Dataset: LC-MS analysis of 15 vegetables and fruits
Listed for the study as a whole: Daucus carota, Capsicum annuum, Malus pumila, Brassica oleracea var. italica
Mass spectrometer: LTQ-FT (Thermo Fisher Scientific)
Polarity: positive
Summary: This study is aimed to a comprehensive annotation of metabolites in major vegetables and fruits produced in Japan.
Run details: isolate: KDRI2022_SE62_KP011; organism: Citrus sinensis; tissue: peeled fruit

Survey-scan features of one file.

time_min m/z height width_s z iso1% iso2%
58.37 745.539 9.8e3 24 - - -
58.37 369.205 4.9e3 21 - - -
58.43 617.258 5.4e4 28 1 37 -
58.43 846.070 1.3e4 68 - - -
58.43 454.229 1.1e4 16 - - -
58.43 611.200 9.9e3 51 - - -
58.43 307.102 6.8e3 12 - - -
58.47 875.486 1.1e5 16 1 50 15
58.47 897.473 1.9e4 12 - - -
58.47 959.683 1.4e4 20 - - -
58.52 587.322 2.3e4 16 - - -
58.64 541.265 2.6e4 21 - - -
58.71 533.237 6.9e4 18 - - -
58.71 515.224 3.0e4 24 - - -
58.80 946.500 1.1e5 19 1 49 -
58.80 504.280 7.5e4 24 - - -
58.80 924.516 6.8e4 19 1 53 -
58.80 469.243 4.8e4 24 - - -
58.80 509.236 4.6e4 24 - - -
58.80 455.204 1.0e4 19 - - -
58.87 539.249 7.1e4 14 - - -
58.87 747.090 2.7e4 134 - - -
58.87 525.207 2.3e4 19 - - -
58.87 561.221 2.2e4 19 - - -
58.87 967.418 1.8e4 298 - - -
58.87 394.912 1.5e4 63 - - -
58.87 734.260 8.5e3 37 - - -
58.95 583.177 6.6e4 19 - - -
58.95 673.221 3.8e4 81 - - -
58.95 614.739 3.3e4 306 - - -
58.95 750.204 3.1e4 151 - - -
58.95 613.691 2.0e4 155 - - -
58.95 618.255 1.4e4 40 - - -
58.95 615.277 1.2e4 22 - - -
59.03 641.259 4.0e4 26 - - -
59.03 610.567 1.9e4 270 - - -
59.03 959.674 1.5e4 35 - - -
59.12 678.288 1.9e4 31 - - -
59.12 499.217 1.9e4 15 - - -
59.12 801.295 1.8e4 17 - - -
